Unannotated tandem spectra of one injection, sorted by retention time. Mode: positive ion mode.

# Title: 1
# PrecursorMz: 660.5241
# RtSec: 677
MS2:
660.5203=100.00
658.5117=32.95
657.5050=33.74
380.2987=3.43
379.2798=12.12
375.2479=4.30
359.2542=4.17
345.2033=6.57
338.2699=4.61
337.2746=13.86
333.1658=3.49
324.2576=6.32
323.2550=22.96
321.2384=13.63
311.2929=17.13
307.2617=10.64
295.2585=2.98
227.1949=39.72
//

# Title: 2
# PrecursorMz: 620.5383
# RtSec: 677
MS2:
618.5584=5.51
618.4799=5.90
617.5341=18.85
617.4566=4.21
616.5350=4.29
339.2867=4.08
337.2723=5.87
327.2213=4.39
308.1864=9.56
307.1858=22.53
255.2295=5.96
228.2002=19.12
227.1979=100.00
227.1591=4.27
221.1499=4.84
147.1165=4.75
123.1109=4.17
109.0981=4.17
//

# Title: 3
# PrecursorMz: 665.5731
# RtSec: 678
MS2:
665.5638=11.79
663.5135=5.02
383.2171=5.55
365.1346=7.40
228.2017=18.24
227.1974=100.00
//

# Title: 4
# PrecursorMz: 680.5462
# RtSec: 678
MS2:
678.5392=4.64
677.5347=9.58
367.1383=4.39
366.1374=26.54
365.1349=100.00
361.2355=10.29
338.1043=8.67
337.1016=45.92
279.1583=4.66
//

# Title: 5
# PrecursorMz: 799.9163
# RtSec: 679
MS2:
797.6513=47.31
797.5650=20.31
796.6489=24.19
796.5619=40.14
790.5887=20.31
737.5034=28.15
679.4743=22.79
661.4553=22.79
563.3743=31.88
554.3753=19.98
443.3488=22.05
325.2135=24.52
279.1920=18.99
233.1729=80.42
175.1285=100.00
157.1206=40.21
117.0870=24.19
115.0704=28.98
//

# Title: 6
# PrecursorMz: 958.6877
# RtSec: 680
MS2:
958.6865=99.56
956.6968=38.92
956.2136=26.90
955.7043=43.80
679.4661=19.67
616.5308=17.80
366.1399=20.08
365.1332=100.00
302.2094=27.56
291.2120=18.05
273.1831=18.01
244.1647=29.91
233.1731=61.33
175.1300=27.15
157.1214=33.08
117.0871=35.89
115.0718=37.67
99.0759=18.05
//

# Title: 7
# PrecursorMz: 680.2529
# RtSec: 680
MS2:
677.5330=10.31
366.1376=20.13
365.1336=100.00
361.2339=4.19
338.1060=9.25
337.1026=55.71
//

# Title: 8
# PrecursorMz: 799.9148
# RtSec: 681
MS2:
797.6177=75.44
796.6406=81.15
796.5853=40.84
795.5455=56.15
737.5005=53.08
621.4061=42.75
563.3807=55.22
543.3672=31.08
447.3142=38.53
447.2907=36.77
367.2643=51.27
247.8231=34.59
233.1722=68.80
175.1305=84.38
157.1194=100.00
117.0903=93.21
115.0717=53.61
99.0756=65.82
//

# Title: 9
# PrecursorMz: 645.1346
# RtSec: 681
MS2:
643.5458=20.18
643.4828=100.00
621.4155=32.62
563.3798=41.36
505.3281=42.29
503.3191=19.59
447.2910=41.65
409.2617=22.29
389.2477=59.67
331.2056=26.81
291.2113=21.81
233.1715=49.39
215.1396=25.27
175.1297=40.53
157.1161=30.62
117.0869=48.63
115.0721=36.35
99.0752=23.40
//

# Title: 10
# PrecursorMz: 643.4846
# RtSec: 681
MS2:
643.4849=100.00
641.5377=57.57
641.4705=48.17
621.4157=62.01
563.3745=47.44
505.3370=52.29
487.3199=27.39
467.3035=38.82
447.2912=54.35
438.2862=31.81
409.2609=31.08
389.2490=35.94
291.2190=41.50
233.1720=59.47
175.1293=69.53
157.1183=28.49
117.0890=55.91
115.0711=53.71
//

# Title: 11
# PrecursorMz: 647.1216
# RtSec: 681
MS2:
645.4997=11.14
645.4702=14.79
644.5045=6.76
643.4828=6.38
621.4213=9.61
563.3757=12.94
505.3353=9.48
503.3112=5.77
447.2905=13.33
438.2910=7.11
389.2512=8.45
371.2419=5.94
337.1021=100.00
233.1692=6.88
175.1290=8.86
157.1191=10.34
117.0867=17.81
115.0730=8.75
//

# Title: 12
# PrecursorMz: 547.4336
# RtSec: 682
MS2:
547.4310=55.27
545.4142=26.78
545.3040=7.98
544.3983=12.76
529.5485=8.85
471.3751=10.93
404.6551=10.28
355.2828=7.57
347.2590=7.26
338.1182=9.65
337.0946=27.66
308.1509=6.86
260.1334=27.34
236.1273=14.36
235.1283=100.00
233.0554=8.06
217.1152=6.86
93.0692=7.65
//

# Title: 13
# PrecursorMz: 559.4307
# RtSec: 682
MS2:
559.4281=100.00
557.5717=7.43
557.4211=22.88
361.2874=6.60
339.2798=6.75
303.1949=16.65
273.1876=25.12
264.2613=7.88
263.1594=7.73
261.1565=8.55
255.2309=17.18
233.1125=38.48
213.1787=6.45
149.1298=7.65
131.0797=7.13
112.1192=9.08
95.0810=6.60
81.0641=7.65
//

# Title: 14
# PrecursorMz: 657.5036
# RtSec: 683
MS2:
657.5020=100.00
655.5586=13.15
655.4891=37.33
654.4977=21.97
602.5355=15.27
601.5108=41.89
375.2456=13.62
373.2343=25.59
340.2909=23.85
339.2868=38.67
339.1146=19.69
337.2672=54.00
337.0999=15.20
321.2401=21.73
320.2151=13.62
319.2234=22.84
311.2885=44.80
307.2594=25.12
//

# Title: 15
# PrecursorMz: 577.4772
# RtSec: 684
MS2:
577.4755=46.70
575.4690=32.23
575.4174=5.61
574.4499=4.57
365.1317=4.61
337.0970=9.00
321.2341=14.20
319.2227=10.60
261.1035=5.68
228.1987=6.06
227.1977=100.00
197.1308=4.99
183.0974=8.97
165.0885=4.81
147.1118=5.58
93.0898=4.29
89.0545=4.05
81.0616=4.99
//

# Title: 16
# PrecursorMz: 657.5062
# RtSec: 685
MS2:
657.4993=85.94
655.5353=28.76
655.4805=20.30
654.5035=13.37
620.5342=13.96
619.5305=12.44
602.5225=21.74
601.5172=47.63
385.2393=11.25
373.2286=18.87
340.2940=11.17
339.2844=100.00
337.2705=29.61
321.2322=25.29
313.1634=13.96
311.2906=47.88
245.2247=11.17
111.1103=17.52
//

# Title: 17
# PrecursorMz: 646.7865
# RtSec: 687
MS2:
644.6407=18.35
643.4831=22.50
622.4120=19.73
621.4172=52.49
563.3752=60.79
505.3369=50.39
448.2935=17.60
447.2916=61.33
438.2877=24.89
389.2480=46.14
337.1024=100.00
291.2139=21.00
273.1840=23.10
233.1721=55.52
186.1221=23.13
175.1288=53.86
157.1187=31.13
117.0873=38.31
//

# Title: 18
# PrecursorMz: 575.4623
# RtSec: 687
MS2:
575.4648=29.42
573.4434=7.06
365.1318=6.11
337.0965=10.75
320.2314=4.51
319.2231=18.08
291.1892=6.82
289.1722=9.81
261.1078=12.43
228.2011=17.81
227.1974=100.00
//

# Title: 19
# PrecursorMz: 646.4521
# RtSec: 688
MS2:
644.4899=32.59
643.4892=66.60
621.4173=63.53
609.4806=34.18
563.3721=53.56
505.3341=56.69
447.2912=73.83
438.2851=44.46
409.2592=32.03
389.2489=100.00
337.1037=85.40
291.2128=48.85
244.1615=47.05
233.1691=78.08
186.1194=42.77
175.1297=83.74
157.1167=32.69
117.0866=79.59
//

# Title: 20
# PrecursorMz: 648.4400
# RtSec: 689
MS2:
648.4411=18.26
621.4223=5.65
563.3749=6.04
505.3315=5.77
447.2924=9.45
389.2483=7.31
338.1056=9.57
337.1030=100.00
186.1209=4.43
117.0876=5.54
//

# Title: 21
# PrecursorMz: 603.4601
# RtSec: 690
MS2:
601.4418=8.23
365.1317=9.75
347.2171=4.41
321.2440=6.19
320.1870=18.62
319.1846=100.00
317.1676=12.38
227.1967=4.74
//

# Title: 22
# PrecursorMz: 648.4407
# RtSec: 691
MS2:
648.4369=10.48
621.4231=6.81
447.2948=7.32
389.2451=4.66
338.1050=9.47
337.1033=100.00
233.1691=4.76
//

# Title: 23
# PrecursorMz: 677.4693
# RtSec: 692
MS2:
610.4880=7.10
609.4782=18.81
366.1352=21.19
365.1343=100.00
338.1086=5.60
337.1023=36.55
327.2259=15.31
//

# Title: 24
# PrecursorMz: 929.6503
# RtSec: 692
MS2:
929.6537=7.26
927.6543=9.44
927.5981=5.23
615.5309=7.91
587.4901=7.35
366.1404=16.30
365.1339=100.00
338.1042=8.77
337.1038=18.95
323.2587=4.90
//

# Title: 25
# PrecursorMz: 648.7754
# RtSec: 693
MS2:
648.7765=7.23
621.4235=4.25
583.4656=4.54
505.3367=5.15
447.2866=7.20
389.2512=6.48
338.1069=14.56
337.1029=100.00
175.1295=4.47
157.1181=4.29
//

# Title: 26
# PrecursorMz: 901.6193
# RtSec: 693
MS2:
899.6795=7.71
898.6293=5.89
615.4659=4.35
589.5122=6.15
588.4911=4.54
587.4977=16.81
366.1477=4.84
365.1336=21.80
338.1061=22.92
337.1044=100.00
//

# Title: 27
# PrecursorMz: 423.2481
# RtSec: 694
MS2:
409.2178=5.26
180.9854=100.00
171.0051=5.70
162.9748=46.00
154.0034=9.36
152.9922=59.28
134.9800=32.18
127.0715=6.41
//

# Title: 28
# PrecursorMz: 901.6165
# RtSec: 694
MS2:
899.6824=6.97
899.6191=4.67
897.6822=4.10
589.5176=4.06
587.4973=9.43
366.1353=4.90
365.1360=40.50
338.1107=13.72
337.1031=100.00
//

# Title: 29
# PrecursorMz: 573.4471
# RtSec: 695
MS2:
573.4472=8.41
571.4320=4.28
337.1027=8.33
319.2216=6.60
291.1929=9.94
261.1443=16.42
228.1991=5.16
227.1987=100.00
//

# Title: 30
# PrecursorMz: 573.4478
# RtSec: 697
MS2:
573.4549=5.25
337.1052=4.13
291.1907=6.59
261.1418=22.07
228.2026=5.39
227.1981=100.00
//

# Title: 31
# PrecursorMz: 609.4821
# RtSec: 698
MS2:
609.4822=31.47
607.5266=7.61
607.4859=4.36
606.5144=8.07
329.2280=4.75
328.2294=15.84
327.2245=100.00
311.2923=7.40
299.1607=6.08
265.2484=17.57
248.2429=6.60
247.2402=20.51
149.1317=4.39
135.1136=4.51
//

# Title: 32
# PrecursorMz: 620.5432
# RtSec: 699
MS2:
617.5283=4.61
617.4743=5.97
228.1999=17.05
227.1981=100.00
209.1123=4.63
133.0943=4.05
//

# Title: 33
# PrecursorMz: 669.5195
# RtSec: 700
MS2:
669.5222=100.00
667.7831=18.03
667.5569=24.32
667.4547=30.88
667.1023=9.39
666.5578=26.25
665.5698=11.46
609.4804=11.38
447.2790=12.12
387.2405=10.94
386.2345=26.54
385.2316=56.45
365.1364=33.40
327.2289=26.17
325.2678=10.72
325.1967=21.22
323.2493=9.61
307.2608=21.66
//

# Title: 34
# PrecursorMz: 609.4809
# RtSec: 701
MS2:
609.4802=40.16
607.4838=11.92
606.5084=4.00
365.1428=4.05
328.2291=16.08
327.2245=100.00
312.2933=5.08
311.2946=28.59
265.2525=24.17
247.2400=25.24
191.1764=4.35
151.1100=4.20
135.1119=7.38
107.0817=4.35
95.0840=4.05
//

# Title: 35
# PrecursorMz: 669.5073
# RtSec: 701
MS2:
669.5172=100.00
667.7786=10.65
667.5674=28.71
667.4561=24.17
666.5680=17.54
505.3376=10.91
413.2644=10.59
389.2212=13.71
387.2495=26.15
386.2382=12.50
385.2330=91.85
365.1346=41.14
359.1811=8.29
340.2251=8.16
325.1992=37.06
151.1042=20.09
135.1149=13.90
124.0796=15.88
//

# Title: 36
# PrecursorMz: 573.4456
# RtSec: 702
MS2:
573.4477=12.33
444.3513=4.80
365.1329=6.64
337.1028=10.88
292.2000=4.83
291.1913=29.54
263.1608=5.13
261.1460=16.97
233.1137=21.74
227.1955=100.00
//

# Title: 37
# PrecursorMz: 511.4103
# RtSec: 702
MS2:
511.4113=31.52
470.3908=4.29
469.3911=4.61
413.3506=4.61
283.2666=4.45
244.2356=4.72
228.1414=18.93
227.1365=100.00
159.0783=4.18
149.1323=4.67
147.1119=4.78
137.1293=5.05
101.0579=4.72
97.0596=4.78
//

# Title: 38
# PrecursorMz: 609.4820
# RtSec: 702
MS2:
609.4830=26.17
607.4994=6.29
328.2278=23.40
327.2250=100.00
311.2938=6.30
266.2573=4.30
265.2495=12.24
248.2424=6.55
247.2389=18.16
177.1555=4.14
149.1289=8.16
135.1129=7.12
109.0974=5.31
95.0799=5.36
//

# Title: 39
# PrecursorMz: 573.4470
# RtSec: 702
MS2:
573.4472=28.34
570.4651=4.00
365.1345=7.53
337.0990=15.17
292.1934=4.40
291.1928=22.63
273.1395=4.11
263.1546=4.95
261.1436=29.76
261.1081=10.04
233.1140=24.99
228.2051=9.02
227.1967=100.00
//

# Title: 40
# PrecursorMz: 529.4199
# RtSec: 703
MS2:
529.4244=39.01
327.2254=8.47
259.2242=4.26
259.1638=4.31
245.1441=4.31
243.1303=7.83
228.1804=4.94
227.1981=100.00
153.1109=5.89
151.0912=5.47
//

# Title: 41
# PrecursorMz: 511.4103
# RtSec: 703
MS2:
511.4098=35.99
283.2682=4.42
228.1431=15.10
227.1376=100.00
//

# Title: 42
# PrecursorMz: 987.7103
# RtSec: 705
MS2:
987.6959=100.00
986.2050=25.17
985.6959=25.68
985.2225=38.79
984.7348=31.01
911.6292=20.47
795.5563=22.41
737.5068=20.47
505.3431=23.65
386.7909=19.14
302.1993=25.90
291.2114=21.70
244.1647=39.60
243.1528=19.14
233.1768=28.05
175.1299=48.00
157.1167=31.84
99.0756=23.03
//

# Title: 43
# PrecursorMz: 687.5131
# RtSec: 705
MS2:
687.5168=78.71
685.5042=49.73
684.5314=20.00
667.1382=6.10
506.3684=6.10
404.2427=26.51
403.2435=100.00
402.2482=8.22
401.2294=33.72
399.2088=8.15
387.2386=7.13
375.2143=7.79
373.1686=6.29
235.1322=7.07
222.1331=8.40
125.0165=6.10
120.0904=6.77
119.0765=6.65
//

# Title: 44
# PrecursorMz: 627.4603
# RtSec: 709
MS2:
627.4637=14.89
625.4950=81.93
513.3885=39.53
472.3803=31.47
471.3766=100.00
371.2468=18.04
355.2773=13.21
347.2159=12.15
319.1862=22.75
317.1667=51.61
307.2625=9.76
279.1915=9.20
236.1378=13.77
205.0787=10.04
200.1096=11.10
157.0982=9.48
151.1086=8.64
109.0950=10.53
//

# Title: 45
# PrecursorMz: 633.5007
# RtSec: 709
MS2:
633.5038=100.00
631.4924=47.09
353.2422=13.61
347.2040=9.52
337.2735=8.54
328.2213=8.69
325.2735=19.80
321.2759=20.41
320.1877=19.27
319.1846=68.12
319.1481=10.96
310.2821=10.50
228.1974=8.84
227.1979=13.45
207.1738=14.36
197.1830=9.98
165.0858=11.04
109.0931=9.67
//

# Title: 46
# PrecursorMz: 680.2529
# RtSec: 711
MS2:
610.4882=7.54
609.4791=9.06
395.2555=4.09
367.1429=4.35
366.1365=28.56
365.1338=100.00
338.1036=9.34
337.1013=48.78
327.2230=12.96
283.2591=6.41
//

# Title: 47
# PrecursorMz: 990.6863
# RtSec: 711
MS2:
990.6891=68.95
989.1724=15.33
988.7106=21.83
988.2183=47.29
987.7061=100.00
987.2075=45.36
795.5423=14.70
737.4984=10.91
621.4170=19.12
505.3342=13.64
389.2533=10.97
331.2314=12.04
273.1887=10.28
233.1672=14.90
175.1258=18.53
159.1323=11.29
157.1181=24.07
115.0715=20.72
//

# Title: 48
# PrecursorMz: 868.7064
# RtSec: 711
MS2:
868.7072=45.73
866.6838=11.49
866.6266=7.84
865.7071=7.13
865.6311=6.19
417.2578=8.90
337.0908=7.07
317.2845=7.42
296.2279=5.77
277.1670=6.37
271.2536=7.90
256.2331=6.13
255.2273=100.00
235.1364=6.60
235.1011=6.48
233.1152=6.37
218.1217=6.60
183.2111=6.54
//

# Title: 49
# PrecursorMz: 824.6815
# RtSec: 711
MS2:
824.6888=23.10
823.1516=6.64
822.6761=7.89
822.6299=9.56
822.5671=11.11
795.7442=6.27
776.5035=7.70
669.1343=6.08
587.5099=6.64
487.3054=7.26
329.2434=7.57
262.1060=6.46
256.2333=9.50
255.2273=100.00
211.1280=6.02
201.1659=6.27
127.1014=5.96
119.0874=6.83
//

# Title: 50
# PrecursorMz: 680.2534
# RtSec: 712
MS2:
610.4855=6.84
609.4783=10.53
366.1389=22.99
365.1348=100.00
338.1066=8.54
337.1008=40.72
327.2243=9.16
283.2583=8.16
//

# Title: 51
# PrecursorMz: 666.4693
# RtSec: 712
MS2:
664.4990=44.12
563.3809=93.07
505.3417=47.51
496.8220=41.80
447.2943=62.84
438.2894=35.84
389.2520=80.81
385.2317=57.86
363.2522=87.74
345.2405=36.45
331.2067=39.97
267.1577=46.41
233.1738=74.71
209.1179=36.45
183.0978=39.38
175.1290=82.52
117.0868=100.00
99.0791=33.67
//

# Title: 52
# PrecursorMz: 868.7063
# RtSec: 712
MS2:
868.7070=23.10
866.7030=10.04
865.6681=12.16
531.3843=7.53
275.2789=5.58
271.2563=5.63
269.1965=6.25
256.2352=14.83
255.2278=100.00
233.1095=5.63
203.1362=6.19
193.1194=8.03
177.1110=5.74
137.1289=5.86
133.0824=6.58
113.1284=7.36
89.0557=7.25
81.0662=6.70
//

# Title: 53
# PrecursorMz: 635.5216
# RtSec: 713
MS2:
635.5175=100.00
633.5032=42.90
632.4999=7.21
563.3618=4.66
353.2383=6.85
337.2707=5.62
337.1021=11.28
325.1959=6.74
321.2720=17.26
321.2383=8.53
320.1899=17.86
319.1857=18.53
283.2596=5.34
241.2148=4.66
227.1990=16.26
213.1103=4.43
195.0951=5.18
121.0941=4.43
//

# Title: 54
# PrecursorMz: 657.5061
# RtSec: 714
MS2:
657.5037=93.65
655.5336=100.00
654.5386=18.75
619.5208=14.01
569.4522=19.73
511.4104=23.39
503.3264=12.14
447.2918=19.10
371.2540=34.28
312.2938=14.55
311.2976=49.90
307.2640=13.48
305.2415=19.29
233.1719=21.42
215.1608=13.75
176.1355=14.82
137.1008=11.79
87.0406=14.90
//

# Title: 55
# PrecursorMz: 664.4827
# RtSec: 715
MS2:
662.5324=41.33
661.5309=61.47
621.4152=72.61
563.3716=46.34
561.3589=28.86
505.3337=92.87
467.2981=34.79
447.2894=73.05
389.2506=59.28
365.1344=36.18
291.2124=50.63
244.1620=30.49
233.1706=100.00
186.1206=58.98
175.1287=63.92
157.1186=60.55
117.0863=81.74
115.0714=30.05
//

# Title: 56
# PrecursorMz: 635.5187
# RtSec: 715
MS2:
635.5200=100.00
633.5013=34.69
633.4328=5.58
632.4882=11.57
378.2541=4.45
353.2404=7.09
337.1017=3.89
325.2002=4.47
321.2397=3.28
320.1862=19.85
319.1883=12.09
309.2762=4.90
307.1869=3.68
283.2588=21.09
247.2341=4.13
227.1976=10.46
151.1107=3.39
95.0806=3.18
//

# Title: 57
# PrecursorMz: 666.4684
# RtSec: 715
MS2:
621.4116=64.65
563.3729=67.24
505.3345=62.01
467.3118=36.11
447.2879=92.77
438.2841=25.76
389.2491=68.36
380.2452=29.76
365.1324=48.88
325.1952=30.49
313.1904=33.40
291.2167=24.07
233.1712=49.90
209.1152=23.93
186.1197=31.30
175.1296=70.31
117.0873=100.00
115.0729=30.13
//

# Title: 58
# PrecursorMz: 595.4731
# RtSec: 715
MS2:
593.5162=22.46
366.1410=7.38
343.2182=11.74
340.2957=6.43
336.2404=6.43
312.2846=6.35
312.1997=10.63
311.2914=12.46
311.1955=100.00
265.2465=18.49
247.2274=7.38
241.1970=8.97
177.1227=6.82
173.1153=6.67
163.0717=8.01
151.1434=9.44
151.1061=10.31
85.0954=7.38
//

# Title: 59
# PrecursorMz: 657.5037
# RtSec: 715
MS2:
657.5132=100.00
655.5130=79.44
654.5191=29.66
619.5143=17.19
603.5412=20.79
511.4074=30.35
505.3353=19.10
447.2915=22.92
374.2331=21.80
343.1863=20.45
339.2837=28.76
311.2906=47.41
305.2404=18.99
291.2149=18.31
285.1770=21.80
233.1715=28.66
175.1277=27.86
157.0972=23.71
//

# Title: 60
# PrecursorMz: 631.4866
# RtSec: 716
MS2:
631.4895=23.96
629.4677=4.13
578.5259=4.47
577.5142=11.04
339.2866=4.09
325.2681=6.22
321.2351=7.17
320.1902=20.30
319.1846=100.00
314.2731=8.37
313.2713=18.80
284.2682=4.04
283.2599=6.42
//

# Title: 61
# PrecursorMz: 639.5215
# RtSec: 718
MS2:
639.5150=100.00
637.5491=14.05
636.5204=29.44
603.5296=16.75
339.2890=10.49
338.0989=11.78
337.1037=21.47
331.2242=10.98
329.2086=14.36
326.2010=10.49
325.1964=27.73
317.1713=17.18
283.2629=9.88
195.0968=15.95
183.1002=9.94
167.1045=10.19
141.1175=9.14
121.1023=10.55
//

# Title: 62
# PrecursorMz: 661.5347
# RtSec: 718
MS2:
661.5312=76.46
659.5220=100.00
622.4241=10.36
621.4190=46.12
563.3787=26.44
505.3348=26.44
447.2926=33.11
438.2978=7.95
389.2494=22.20
331.2042=12.96
321.2367=24.02
311.2915=32.86
309.2747=8.41
233.1699=19.51
175.1311=33.94
157.1195=26.88
118.0897=7.33
117.0858=26.71
//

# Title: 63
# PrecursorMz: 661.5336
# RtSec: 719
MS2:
661.5316=46.83
659.5246=100.00
658.4962=6.47
621.4176=23.07
563.3743=16.94
506.3374=9.70
505.3349=13.20
447.2949=14.79
389.2472=17.11
347.2128=7.34
321.2358=37.84
311.2928=14.16
309.2729=9.63
291.2131=7.13
233.1703=15.69
175.1311=19.06
157.1158=6.37
117.0875=18.80
//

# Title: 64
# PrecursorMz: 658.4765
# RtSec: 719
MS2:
656.4971=26.11
655.5138=52.45
621.4044=24.87
620.5399=25.11
604.5364=41.94
603.5308=49.48
563.3770=25.00
505.3358=20.66
447.2883=31.29
425.3150=20.29
389.2451=26.86
355.2761=39.10
340.2876=39.23
339.2845=100.00
311.3008=31.18
309.2772=52.84
175.1293=26.22
157.1209=26.11
//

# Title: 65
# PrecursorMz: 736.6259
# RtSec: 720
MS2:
736.6288=18.15
734.6282=5.71
733.5593=6.16
481.3313=6.51
462.3958=4.50
455.3123=7.58
454.3083=8.34
453.2948=16.55
440.4621=4.68
423.3218=4.86
328.2242=9.37
285.2501=4.50
283.2556=5.35
257.2353=6.24
256.2200=4.73
255.2286=100.00
211.2089=4.73
133.0793=6.38
//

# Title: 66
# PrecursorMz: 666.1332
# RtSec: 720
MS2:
663.4972=26.95
621.4202=58.25
563.3752=77.49
506.3342=26.03
505.3333=65.87
503.3145=22.44
447.2901=100.00
409.2658=31.23
389.2513=49.07
371.2408=28.17
365.1365=25.32
331.2121=25.22
302.2057=25.27
233.1706=38.60
215.1427=24.85
186.1205=32.69
175.1278=74.80
117.0869=76.27
//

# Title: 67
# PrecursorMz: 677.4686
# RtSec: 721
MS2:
675.5192=4.91
609.4805=10.21
397.2694=5.32
366.1384=21.30
365.1334=100.00
338.1056=7.94
337.1018=51.86
327.2234=7.68
283.2621=6.29
//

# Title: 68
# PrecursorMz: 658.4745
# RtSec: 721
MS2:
655.4933=29.91
621.4151=13.02
620.5287=28.81
604.5364=31.25
603.5312=42.29
545.3518=10.34
361.2690=15.83
356.2845=26.64
355.2802=13.55
340.2895=43.21
339.2847=100.00
337.2684=30.71
321.2372=21.20
311.2905=20.26
309.2732=35.16
283.2571=13.44
234.1726=16.00
175.1287=11.86
//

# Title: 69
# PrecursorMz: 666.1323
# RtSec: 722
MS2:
663.4886=37.43
662.5300=33.54
622.4134=27.27
621.4149=65.67
563.3735=57.86
511.4068=27.27
505.3410=41.50
447.2857=100.00
438.2816=38.89
409.2664=29.49
389.2459=66.65
365.1328=37.08
233.1727=76.42
215.1455=35.72
186.1207=41.28
175.1302=54.88
157.1184=39.23
117.0872=69.24
//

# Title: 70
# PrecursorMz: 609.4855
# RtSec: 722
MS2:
609.4938=64.84
607.4594=9.81
606.4487=9.35
351.2282=24.50
339.2882=20.35
328.2286=14.18
327.2234=100.00
326.2139=17.65
325.2151=13.37
313.2734=18.93
311.2906=19.17
303.2217=7.80
299.1605=9.26
265.2489=21.26
247.2352=14.50
161.1336=9.12
133.1000=7.76
121.0994=10.63
//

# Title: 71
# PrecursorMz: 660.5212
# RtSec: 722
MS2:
660.5243=100.00
658.5068=16.14
657.5082=29.86
621.4118=17.50
563.3696=13.76
505.3273=20.30
447.2889=21.23
389.2484=24.17
373.2308=17.88
340.2873=36.21
339.2864=49.77
337.2665=16.56
323.2490=17.31
321.2407=67.85
311.2942=32.99
310.2791=19.32
309.2751=55.01
117.0885=12.93
//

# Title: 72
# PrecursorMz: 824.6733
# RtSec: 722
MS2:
824.6783=14.61
822.8990=14.94
822.6685=6.15
822.5676=8.79
822.2301=13.33
821.6439=8.05
554.8321=5.45
525.3403=6.27
387.3091=6.52
291.2150=6.77
283.2617=6.65
281.2345=5.28
261.1032=6.32
256.2265=12.09
255.2288=100.00
177.1116=7.18
161.1295=6.40
151.1102=7.68
//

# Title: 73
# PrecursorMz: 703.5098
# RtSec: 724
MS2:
701.5328=4.42
700.5540=4.31
637.5200=8.25
636.5266=35.50
635.5219=100.00
366.1324=5.11
365.1326=54.64
323.2516=12.25
309.2794=7.97
283.2651=4.68
//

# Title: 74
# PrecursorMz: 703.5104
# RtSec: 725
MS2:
701.5318=12.41
637.5205=10.38
636.5264=31.35
635.5214=100.00
407.3704=4.49
402.2338=4.70
391.2424=6.98
365.1345=74.46
323.2477=5.87
311.2959=4.70
309.2754=11.80
135.1129=4.49
//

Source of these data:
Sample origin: Homo sapiens
Acquired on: maXis
Study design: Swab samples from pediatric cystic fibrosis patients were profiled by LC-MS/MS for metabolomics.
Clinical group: pediatric cystic fibrosis
Method: maXis LC-MS/MS
Data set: Pediatric CF samples
Keywords: Cystic fibrosis, pediatric
